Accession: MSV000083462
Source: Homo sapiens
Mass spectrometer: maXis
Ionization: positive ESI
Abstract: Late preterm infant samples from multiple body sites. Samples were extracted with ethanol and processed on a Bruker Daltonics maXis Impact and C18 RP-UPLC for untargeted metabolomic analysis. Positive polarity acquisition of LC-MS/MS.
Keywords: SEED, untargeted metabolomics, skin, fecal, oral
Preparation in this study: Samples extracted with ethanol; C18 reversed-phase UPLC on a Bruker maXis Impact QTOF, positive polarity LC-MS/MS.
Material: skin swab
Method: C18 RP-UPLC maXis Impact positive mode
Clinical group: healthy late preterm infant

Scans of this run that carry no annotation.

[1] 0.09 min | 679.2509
1) 337.1031; 517
2) 338.1130; 60
3) 339.1123; 26
4) 365.1355; 1000
5) 366.1387; 233
6) 367.1426; 41

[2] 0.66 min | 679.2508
1) 337.0475; 41
2) 337.1052; 630
3) 338.1076; 95
4) 339.1128; 21
5) 365.1368; 1000
6) 366.1414; 265
7) 367.1479; 41
8) 622.0397; 20

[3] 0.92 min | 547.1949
1) 233.0782; 141
2) 234.0840; 22
3) 337.1039; 1000
4) 338.1070; 201
5) 339.1111; 20
6) 365.1370; 27

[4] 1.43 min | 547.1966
1) 233.0779; 121
2) 234.0842; 13
3) 337.0212; 12
4) 337.1046; 1000
5) 338.1064; 197
6) 339.1091; 17
7) 407.0613; 10

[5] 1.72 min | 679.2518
1) 337.0453; 21
2) 337.1033; 427
3) 338.1075; 94
4) 339.1062; 15
5) 365.1367; 1000
6) 366.1383; 184
7) 367.1419; 31
8) 622.0317; 21

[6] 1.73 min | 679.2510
1) 337.0403; 15
2) 337.1050; 547
3) 338.1087; 100
4) 365.0715; 23
5) 365.1356; 1000
6) 366.1387; 229
7) 367.1387; 40
8) 622.0318; 17

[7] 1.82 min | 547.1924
1) 233.0778; 104
2) 234.0777; 10
3) 337.1046; 1000
4) 338.1081; 177
5) 339.1087; 18

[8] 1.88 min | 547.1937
1) 149.0604; 12
2) 233.0759; 123
3) 234.0795; 20
4) 337.1037; 1000
5) 338.1077; 236
6) 339.1129; 21
7) 365.1322; 11
8) 494.0054; 14

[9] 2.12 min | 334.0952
1) 105.0336; 205
2) 106.0404; 18
3) 149.0594; 1000
4) 150.0622; 92
5) 151.0671; 25
6) 197.0115; 24
7) 215.0227; 28

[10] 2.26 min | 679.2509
1) 337.1054; 511
2) 338.1047; 98
3) 339.1010; 15
4) 365.0564; 15
5) 365.1365; 1000
6) 366.1395; 195
7) 367.1402; 37
8) 622.0284; 20

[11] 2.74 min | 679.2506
1) 149.0589; 13
2) 337.1036; 534
3) 338.1073; 93
4) 339.1148; 14
5) 365.1345; 1000
6) 366.0979; 16
7) 366.1389; 239
8) 367.1441; 33

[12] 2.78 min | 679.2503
1) 243.0943; 12
2) 337.1034; 543
3) 338.1072; 89
4) 339.1081; 14
5) 365.1357; 1000
6) 366.1391; 245
7) 367.1399; 28

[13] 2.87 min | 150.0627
1) 77.0374; 84
2) 95.0488; 194
3) 105.0352; 1000
4) 106.0376; 83

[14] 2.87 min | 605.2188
1) 181.0491; 49
2) 291.1190; 60
3) 337.0995; 96
4) 338.1117; 40
5) 365.1349; 274
6) 366.1391; 113
7) 399.0785; 39
8) 427.1379; 46
9) 443.1628; 131
10) 605.2202; 1000

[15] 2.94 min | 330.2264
1) 105.0333; 187
2) 106.0367; 20
3) 116.1064; 116
4) 123.1159; 32
5) 149.0589; 1000
6) 150.0608; 72

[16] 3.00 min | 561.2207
1) 213.0424; 139
2) 231.0534; 490
3) 232.0577; 37
4) 233.0680; 20
5) 247.0329; 20
6) 249.0647; 865
7) 250.0692; 69
8) 251.0634; 25
9) 251.1236; 40
10) 253.0557; 18
11) 267.0512; 18
12) 267.0760; 30
13) 305.0902; 28
14) 323.1343; 16
15) 337.1035; 578
16) 338.1072; 100
17) 387.0605; 21
18) 387.1312; 1000
19) 388.1348; 181
20) 389.0977; 26
21) 389.1369; 45
22) 405.1411; 61
23) 527.1592; 99

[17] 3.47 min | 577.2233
1) 167.0677; 23
2) 168.0713; 10
3) 193.0867; 6
4) 233.0753; 8
5) 240.0853; 8
6) 261.1086; 37
7) 262.1136; 7
8) 263.1241; 9
9) 265.1405; 20
10) 266.1396; 7
11) 267.1557; 155
12) 268.1573; 14
13) 307.1450; 9
14) 335.1471; 6
15) 337.1033; 133
16) 338.1087; 33
17) 339.1076; 8
18) 365.1346; 111
19) 366.1382; 12
20) 367.1393; 6
21) 442.1749; 11
22) 445.1783; 12
23) 446.1838; 7
24) 479.1626; 15
25) 480.1677; 8
26) 497.1671; 8
27) 575.2102; 9
28) 577.2241; 1000

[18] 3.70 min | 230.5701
1) 56.9677; 31
2) 77.0392; 77
3) 95.0489; 108
4) 96.0532; 14
5) 100.9917; 28
6) 105.0333; 1000
7) 106.0369; 116
8) 117.0014; 24
9) 118.9997; 25
10) 137.0113; 14
11) 145.0173; 23
12) 147.9834; 11
13) 149.0587; 596
14) 150.0620; 97
15) 160.9896; 158
16) 161.9936; 12
17) 163.0257; 63
18) 179.0003; 375
19) 180.0033; 34
20) 181.0373; 34
21) 184.0038; 14
22) 197.0110; 561
23) 198.0141; 36
24) 201.0019; 12
25) 215.0213; 834
26) 216.0253; 78
27) 217.0224; 19
28) 219.0144; 24

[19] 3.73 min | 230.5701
1) 56.9685; 24
2) 77.0396; 58
3) 95.0493; 84
4) 100.9917; 20
5) 105.0337; 909
6) 106.0370; 87
7) 107.0387; 14
8) 117.0010; 29
9) 119.0010; 38
10) 145.0149; 31
11) 147.9818; 17
12) 149.0585; 519
13) 150.0608; 87
14) 160.9897; 147
15) 163.0261; 53
16) 165.9915; 13
17) 179.0009; 387
18) 180.0029; 45
19) 181.0376; 51
20) 184.0022; 13
21) 197.0109; 647
22) 198.0147; 42
23) 199.0129; 15
24) 201.0053; 15
25) 202.0139; 19
26) 215.0212; 1000
27) 216.0245; 81
28) 219.0157; 19

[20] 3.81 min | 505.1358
1) 105.0337; 49
2) 149.0575; 73
3) 160.9881; 107
4) 179.0001; 152
5) 180.0042; 41
6) 181.0397; 50
7) 197.0103; 328
8) 215.0213; 454
9) 216.0233; 42
10) 233.0294; 44
11) 233.0788; 159
12) 234.0769; 38
13) 241.0391; 39
14) 249.0415; 120
15) 267.0511; 665
16) 268.0553; 127
17) 285.0635; 1000
18) 286.0667; 149
19) 293.1343; 97
20) 294.9965; 38
21) 295.0469; 836
22) 295.1538; 90
23) 296.0507; 116
24) 299.0549; 47
25) 311.0810; 42
26) 313.0572; 694
27) 314.0638; 108
28) 317.0623; 54

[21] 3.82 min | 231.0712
1) 56.9680; 36
2) 77.0409; 70
3) 95.0492; 109
4) 100.9908; 32
5) 105.0329; 732
6) 106.0365; 192
7) 118.9964; 56
8) 137.0110; 46
9) 145.0131; 67
10) 149.0588; 238
11) 150.0593; 145
12) 160.9897; 202
13) 161.9937; 34
14) 163.0284; 123
15) 179.0012; 422
16) 180.0014; 74
17) 181.0323; 50
18) 197.0114; 636
19) 198.0169; 60
20) 215.0217; 1000
21) 216.0253; 134
22) 217.0257; 38
23) 219.0125; 64

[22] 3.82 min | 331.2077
1) 105.0329; 272
2) 106.0344; 22
3) 137.0959; 13
4) 149.0586; 1000
5) 150.0624; 93
6) 160.9919; 24
7) 163.0274; 19
8) 197.0135; 37
9) 209.0636; 12
10) 215.0199; 63
11) 230.0666; 55
12) 267.0496; 40
13) 285.0624; 38
14) 329.1898; 43
15) 331.2077; 476

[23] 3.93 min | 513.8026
1) 80.0545; 100
2) 89.0593; 321
3) 133.0847; 551
4) 135.1165; 126
5) 144.0766; 173
6) 149.0598; 120
7) 166.0910; 297
8) 177.1104; 275
9) 193.1581; 194
10) 211.1680; 259
11) 215.0203; 118
12) 233.0769; 371
13) 267.0518; 132
14) 283.0436; 162
15) 303.1223; 167
16) 303.1511; 111
17) 305.1356; 1000
18) 306.1381; 223
19) 321.1119; 139

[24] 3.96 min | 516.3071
1) 80.0539; 65
2) 89.0604; 329
3) 102.0676; 63
4) 124.0802; 105
5) 127.0393; 51
6) 133.0826; 279
7) 134.0900; 58
8) 175.1489; 62
9) 193.1570; 130
10) 233.0753; 187
11) 285.0638; 65
12) 305.0744; 74
13) 305.1342; 1000
14) 306.1365; 90
15) 307.1461; 64
16) 309.1602; 65
17) 337.1050; 61
18) 513.2833; 69
19) 513.7759; 59

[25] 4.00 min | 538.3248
1) 89.0603; 679
2) 102.0695; 234
3) 124.0810; 314
4) 133.0845; 753
5) 144.0782; 175
6) 149.0588; 175
7) 155.0983; 221
8) 177.1108; 377
9) 207.0509; 167
10) 230.0712; 439
11) 243.0882; 221
12) 259.0821; 153
13) 261.0982; 563
14) 277.1007; 149
15) 285.0628; 326
16) 325.1228; 1000
17) 337.0996; 563
18) 355.1080; 214
19) 389.0945; 139
20) 535.2836; 467
21) 535.7764; 142
22) 536.2902; 217

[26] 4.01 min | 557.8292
1) 89.0602; 383
2) 133.0839; 1000
3) 144.0761; 610
4) 149.0607; 246
5) 166.0887; 135
6) 177.1108; 591
7) 188.1026; 149
8) 210.1143; 138
9) 221.1355; 181
10) 233.0768; 178
11) 259.0862; 376
12) 267.0573; 124
13) 268.0505; 132
14) 277.0938; 545
15) 278.0962; 146
16) 285.0642; 134
17) 337.1046; 253
18) 347.1398; 198
19) 347.1828; 140
20) 349.1139; 177
21) 349.1627; 155
22) 371.0781; 140
23) 555.1861; 364

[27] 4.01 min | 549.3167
1) 89.0606; 14
2) 133.0847; 38
3) 177.1131; 12
4) 233.0763; 129
5) 234.0786; 13
6) 337.1030; 1000
7) 338.1067; 177
8) 339.1093; 29
9) 365.1364; 10

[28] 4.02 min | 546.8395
1) 133.0864; 16
2) 177.1106; 12
3) 233.0773; 137
4) 234.0804; 18
5) 337.1031; 1000
6) 338.1058; 206
7) 339.1099; 34
8) 545.2805; 11

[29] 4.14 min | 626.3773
1) 89.0596; 12
2) 151.0376; 12
3) 331.9544; 14
4) 393.9672; 17
5) 394.9742; 13
6) 413.9743; 11
7) 416.9734; 10
8) 435.0859; 10
9) 456.9902; 16
10) 475.9908; 13
11) 476.9916; 21
12) 477.9929; 24
13) 478.9927; 32
14) 540.0052; 28
15) 541.0067; 101
16) 542.0087; 21
17) 558.0119; 12
18) 559.0149; 33
19) 560.0189; 12
20) 622.0251; 39
21) 623.0291; 1000
22) 624.0311; 245

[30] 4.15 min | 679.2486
1) 181.0516; 14
2) 337.1044; 502
3) 338.1048; 76
4) 339.1156; 32
5) 363.1736; 17
6) 365.1344; 1000
7) 366.1379; 171
8) 367.1397; 37
9) 367.2044; 15
10) 631.2053; 21
